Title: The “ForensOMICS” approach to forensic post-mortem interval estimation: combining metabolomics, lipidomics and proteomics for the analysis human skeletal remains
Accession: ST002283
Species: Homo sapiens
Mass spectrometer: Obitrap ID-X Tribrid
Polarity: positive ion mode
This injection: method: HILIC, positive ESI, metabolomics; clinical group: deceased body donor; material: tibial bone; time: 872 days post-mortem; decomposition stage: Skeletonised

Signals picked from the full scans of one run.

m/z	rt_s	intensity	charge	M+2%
469.315	123	2.8e5	-	-
366.227	123	2.7e5	-	-
332.221	123	2.5e5	-	-
476.304	123	2.1e5	-	-
259.205	123	2.1e5	-	-
133.101	123	1.4e5	-	-
274.200	124	4.9e5	-	-
259.189	124	4.8e5	-	-
320.184	124	4.4e5	-	-
181.158	124	2.4e5	-	-
373.257	124	1.5e5	-	-
702.990	124	3.5e5	-	-
761.537	124	2.0e5	-	-
425.337	125	3.2e5	-	-
357.263	125	2.1e5	-	-
165.127	125	3.6e5	-	-
332.250	125	3.1e5	-	-
371.242	125	2.9e5	-	-
343.267	125	2.8e5	-	-
347.224	125	2.8e5	-	-
264.159	125	2.4e5	-	-
329.247	125	2.3e5	-	-
348.253	125	2.3e5	-	-
276.195	125	1.9e5	-	-
506.383	125	1.7e5	-	-
321.216	126	3.0e5	-	-
557.345	126	1.7e5	-	-
331.265	126	1.0e5	-	-
283.190	126	3.2e5	-	-
339.227	126	3.1e5	-	-
239.148	126	1.5e5	-	-
282.205	127	4.5e5	-	-
376.305	127	4.2e5	-	-
343.211	127	4.6e5	-	-
587.077	127	4.2e5	-	-
533.372	127	4.0e5	-	-
783.042	127	3.2e5	-	-
252.158	127	2.8e5	-	-
437.336	128	5.0e5	-	-
741.513	128	4.8e5	2	-
400.268	128	4.3e5	-	-
448.305	128	4.3e5	-	-
548.048	128	4.2e5	-	-
366.227	128	3.3e5	-	-
464.336	128	3.2e5	-	-
197.153	128	2.6e5	-	-
520.329	128	2.0e5	-	-
260.185	128	1.9e5	-	-
518.698	128	5.1e5	-	-
179.142	128	4.9e5	-	-
243.210	128	4.5e5	-	-
161.132	128	2.3e5	-	-
364.211	128	2.3e5	-	-
123.116	129	5.1e5	-	-
198.148	129	5.1e5	-	-
344.242	129	4.9e5	-	-
586.742	129	4.8e5	-	-
358.258	129	4.7e5	-	-
588.460	129	4.3e5	-	-
139.111	129	3.6e5	-	-
250.143	129	3.4e5	-	-
209.153	129	3.3e5	-	-
601.753	129	3.3e5	-	-
394.294	129	2.7e5	-	-
379.295	129	2.6e5	-	-
376.247	129	2.5e5	-	-
121.101	129	2.4e5	-	-
167.106	129	2.2e5	-	-
498.341	130	4.9e5	-	-
620.450	130	4.8e5	-	-
177.127	130	4.5e5	-	-
640.477	130	4.1e5	-	-
416.300	130	3.8e5	-	-
378.263	130	3.6e5	-	-
763.526	130	3.4e5	-	-
604.456	130	3.2e5	-	-
434.288	130	3.2e5	-	-
312.216	130	3.2e5	-	-
364.247	130	3.1e5	-	-
358.222	130	3.1e5	-	-
396.274	130	3.0e5	-	-
135.116	130	2.8e5	-	-
380.279	130	2.6e5	-	-
141.127	130	2.5e5	-	-
407.253	130	2.5e5	-	-
334.237	130	2.4e5	-	-
414.284	130	2.4e5	-	-
366.263	130	2.3e5	-	-
320.220	130	2.3e5	-	-
272.185	130	2.2e5	-	-
446.325	130	2.0e5	-	-
386.253	130	2.0e5	-	-
147.116	130	2.0e5	-	-
360.237	130	1.9e5	-	-
375.216	130	1.8e5	-	-
242.174	130	1.8e5	-	-
270.169	130	1.7e5	-	-
330.226	130	5.1e5	-	-
188.127	130	5.0e5	-	-
342.227	130	4.8e5	-	-
223.169	130	3.9e5	-	-
433.280	130	3.8e5	-	-
333.205	130	3.7e5	-	-
268.190	130	3.5e5	-	-
228.159	130	3.1e5	-	-
159.116	130	2.7e5	-	-
347.259	130	2.4e5	-	-
396.310	130	2.4e5	-	-
219.137	130	2.2e5	-	-
336.215	130	1.9e5	-	-
397.257	130	1.6e5	-	-
516.352	130	1.5e5	-	-
125.096	130	1.3e5	-	-
285.205	131	4.7e5	-	-
202.143	131	4.5e5	-	-
377.232	131	4.2e5	-	-
170.117	131	3.9e5	-	-
254.174	131	3.6e5	-	-
375.274	131	3.5e5	-	-
267.195	131	3.3e5	-	-
316.211	131	3.0e5	-	-
286.200	131	2.9e5	-	-
299.200	131	2.7e5	-	-
678.513	131	2.7e5	-	-
318.227	131	2.6e5	-	-
240.159	131	2.6e5	-	-
265.179	131	2.5e5	-	-
298.200	131	2.3e5	-	-
400.305	131	2.3e5	-	-
193.122	131	2.2e5	-	-
221.153	131	2.2e5	-	-
374.253	131	2.1e5	-	-
328.210	131	2.1e5	-	-
372.237	131	1.9e5	-	-
119.085	131	1.9e5	-	-
273.169	131	1.8e5	-	-
317.210	131	5.2e5	-	-
224.127	131	5.0e5	-	-
395.241	131	3.6e5	-	-
237.148	131	2.9e5	-	-
171.101	131	2.6e5	-	-
301.200	131	2.5e5	-	-
305.210	131	2.2e5	-	-
196.096	131	2.1e5	-	-
268.175	131	1.9e5	-	-
253.179	131	1.8e5	-	-
214.143	131	1.6e5	-	-
258.169	132	4.9e5	-	-
152.070	132	4.8e5	-	-
235.169	132	3.8e5	-	-
599.086	132	3.4e5	-	-
284.221	132	3.4e5	-	-
209.137	132	2.7e5	-	-
190.143	132	2.5e5	-	-
273.184	132	2.1e5	-	-
323.182	132	1.7e5	-	-
180.101	132	1.7e5	-	-
380.241	132	1.3e5	-	-
369.203	132	1.7e5	-	-
156.101	132	1.5e5	-	-
947.154	133	5.1e5	-	-
379.249	133	3.9e5	1	-
373.258	133	3.7e5	-	-
500.357	133	2.5e5	-	-
298.346	134	4.6e5	-	-
424.267	134	3.2e5	-	-
408.310	134	2.4e5	-	-
299.184	134	8.6e4	-	-
652.456	134	3.6e5	-	-
396.235	134	3.2e5	-	-
352.218	134	1.6e5	-	-
284.195	134	1.2e5	-	-
390.285	135	2.8e5	-	-
419.240	135	1.5e5	-	-
263.200	135	7.3e4	-	-
242.284	135	3.5e5	-	-
278.174	135	3.5e5	-	-
342.372	135	1.7e5	-	-
284.330	135	1.6e5	-	-
269.210	135	1.5e5	-	-
395.290	135	1.3e5	-	-
281.174	135	9.2e4	-	-
392.242	135	8.6e4	-	-
388.269	136	4.7e5	1	-
392.316	136	3.7e5	1	-
181.097	136	9.9e4	-	-
186.112	136	8.9e4	-	-
314.195	136	5.2e4	-	-
574.480	136	5.0e5	1	-
228.159	136	4.3e5	-	-
754.522	136	3.8e5	2	-
638.469	136	3.4e5	-	-
256.299	136	3.2e5	-	-
274.200	136	3.0e5	-	-
222.112	136	2.4e5	-	-
948.716	136	2.4e5	-	-
542.419	136	2.3e5	-	-
210.148	136	2.0e5	-	-
435.321	136	2.0e5	-	-
732.509	136	1.9e5	2	-
728.587	136	1.8e5	-	-
378.300	136	1.7e5	-	-
731.457	136	1.6e5	-	-
251.163	136	1.6e5	-	-
483.376	136	1.5e5	-	-
424.378	136	1.4e5	-	-
435.287	136	1.4e5	-	-
217.194	136	1.3e5	-	-
433.306	136	1.3e5	-	-
417.224	136	1.3e5	-	-
346.200	136	1.2e5	-	-
284.185	136	1.1e5	-	-
374.232	136	9.0e4	-	-
603.082	136	9.0e4	-	-
121.101	136	8.8e4	-	-
383.183	136	8.5e4	-	-
181.122	138	4.1e5	-	-
302.195	138	1.5e5	-	-
282.109	138	1.3e5	-	-
153.127	138	1.2e5	-	-
163.111	138	2.8e5	-	-
114.091	139	4.8e5	-	-
412.378	139	3.8e5	-	-
643.113	139	2.0e5	-	-
776.533	139	1.7e5	-	-
399.217	139	1.3e5	-	-
203.109	139	1.3e5	-	-
448.341	139	3.6e5	1	-
266.174	139	3.1e5	1	-
258.278	139	2.6e5	-	-
292.226	139	2.4e5	-	-
410.362	139	2.2e5	-	-
364.284	139	1.9e5	-	-
516.403	139	1.9e5	-	-
376.321	139	1.7e5	-	-
798.548	139	1.7e5	2	-
513.887	139	1.5e5	-	-
267.119	139	1.4e5	-	-
902.626	139	1.3e5	-	-
491.875	139	1.2e5	-	-
640.534	139	1.1e5	-	-
306.242	139	1.1e5	-	-
395.304	139	1.1e5	-	-
251.184	139	7.5e4	-	-
418.331	139	7.5e4	-	-
146.117	140	1.5e5	-	-
524.372	140	1.4e5	-	-
229.190	140	9.7e4	-	-
317.195	140	6.6e4	-	-
257.174	140	4.2e5	-	-
672.464	140	1.3e5	-	-
820.561	140	8.1e4	-	-
493.649	140	7.6e4	-	-
196.096	140	7.2e4	-	-
753.469	140	6.0e4	-	-
657.788	141	1.9e5	-	-
800.558	141	1.5e5	-	-
582.403	141	1.3e5	3	-
220.205	141	1.3e5	-	-
398.326	141	9.3e4	-	-
526.430	141	9.2e4	-	-
332.221	141	7.5e4	-	-
200.127	141	6.9e4	-	-
227.138	142	1.5e5	-	-
286.273	142	1.2e5	-	-
832.633	142	8.4e4	-	-
394.352	142	6.9e4	-	-
356.279	142	5.6e4	-	-
295.151	142	4.3e5	-	-
368.243	142	3.5e5	-	-
601.940	142	3.4e5	-	-
348.289	142	2.7e5	-	-
252.159	142	2.7e5	-	-
412.342	142	2.7e5	-	-
256.190	142	2.5e5	-	-
244.205	142	2.1e5	-	-
328.247	142	2.1e5	-	-
145.097	142	2.1e5	-	-
709.443	142	1.9e5	-	-
535.900	142	1.9e5	-	-
273.144	142	1.9e5	-	-
572.430	142	1.8e5	-	-
546.449	142	1.8e5	-	-
621.391	142	1.7e5	-	-
523.334	142	1.5e5	-	-
288.195	142	1.5e5	-	-
620.450	142	1.4e5	-	-
304.190	142	1.3e5	-	-
334.237	142	1.3e5	-	-
577.365	142	1.3e5	-	-
360.274	142	1.3e5	-	-
580.428	142	1.2e5	-	-
340.284	142	1.2e5	-	-
462.357	142	1.1e5	-	-
327.201	142	1.1e5	-	-
378.264	142	1.0e5	-	-
219.137	142	1.0e5	-	-
687.932	142	9.6e4	-	-
355.222	142	9.4e4	-	-
725.833	142	9.3e4	-	-
240.166	142	9.2e4	-	-
390.226	142	8.9e4	-	-
584.429	142	8.6e4	-	-
428.372	142	8.5e4	-	-
433.283	142	8.2e4	-	-
364.211	142	8.2e4	-	-
332.279	142	7.9e4	-	-
371.254	142	7.3e4	-	-
264.159	142	6.7e4	-	-
275.138	143	3.0e5	-	-
432.331	143	1.2e5	-	-
196.169	143	1.1e5	-	-
258.177	143	1.1e5	-	-
354.262	143	1.0e5	-	-
151.096	143	9.8e4	-	-
478.974	143	9.1e4	-	-
472.399	143	6.9e4	-	-
396.289	143	1.0e5	-	-
200.237	144	4.6e5	-	-
230.247	144	4.0e5	-	-
214.252	144	3.4e5	-	-
430.298	144	2.7e5	-	-
701.146	144	3.6e5	-	-
142.122	144	2.4e5	-	-
322.237	144	2.2e5	-	-
350.268	144	9.6e4	-	-
206.190	144	8.7e4	-	-
739.171	145	4.1e5	3	-
428.282	145	2.2e5	-	-
408.310	145	2.2e5	-	-
701.480	145	1.9e5	-	-
537.675	145	1.6e5	-	-
518.419	145	1.6e5	-	-
420.310	145	1.5e5	-	-
480.331	145	1.4e5	-	-
342.263	145	1.3e5	-	-
149.023	145	1.0e5	-	-
187.126	145	9.5e4	-	-
264.195	145	8.7e4	-	-
701.813	145	8.2e4	-	-
514.388	145	7.7e4	-	-
715.152	145	4.2e5	3	-
570.144	145	2.0e5	-	-
384.347	145	1.7e5	-	-
124.112	145	1.7e5	-	-
768.522	145	1.6e5	-	-
364.247	145	1.5e5	-	-
500.357	145	1.3e5	-	-
570.395	145	1.2e5	-	-
251.136	145	8.9e4	-	-
239.163	146	4.9e5	-	-
275.184	146	4.4e5	-	-
152.106	146	3.0e5	-	-
753.847	146	2.6e5	3	-
153.090	146	2.5e5	-	-
729.828	146	1.8e5	3	-
580.901	146	1.4e5	-	-
354.300	146	1.3e5	-	-
248.125	146	1.3e5	-	-
769.191	146	1.2e5	-	-
591.906	146	1.1e5	-	-
452.321	146	1.0e5	-	-
211.143	146	9.7e4	-	-
727.023	146	9.6e4	-	-
384.295	146	9.4e4	-	-
783.866	146	9.2e4	-	-
169.122	146	8.6e4	-	-
348.245	146	8.6e4	-	-
161.132	146	8.3e4	-	-
151.111	146	7.6e4	-	-
258.169	147	5.0e5	1	27
229.154	147	2.7e5	-	-
221.153	147	2.3e5	-	-
744.838	147	2.2e5	-	-
125.096	147	1.8e5	-	-
107.085	147	1.7e5	-	-
135.080	147	1.6e5	-	-
172.096	147	1.4e5	-	-
123.116	147	1.4e5	-	-
334.273	147	1.2e5	-	-
581.151	147	1.2e5	-	-
364.186	147	9.5e4	-	-
346.276	147	9.4e4	-	-
817.641	147	9.3e4	-	-
538.010	147	9.2e4	-	-
471.795	147	8.5e4	-	-
880.613	147	1.1e5	-	-
242.174	148	4.8e5	-	-
432.279	148	4.3e5	-	-
505.389	148	4.1e5	1	-
557.412	148	3.8e5	2	-
558.414	148	3.6e5	1	-
768.856	148	3.2e5	-	-
337.248	148	2.6e5	-	-
209.137	148	2.6e5	-	-
513.386	148	2.5e5	-	-
690.493	148	2.5e5	-	-
402.267	148	2.4e5	-	-
745.172	148	2.4e5	-	-
252.120	148	2.4e5	-	-
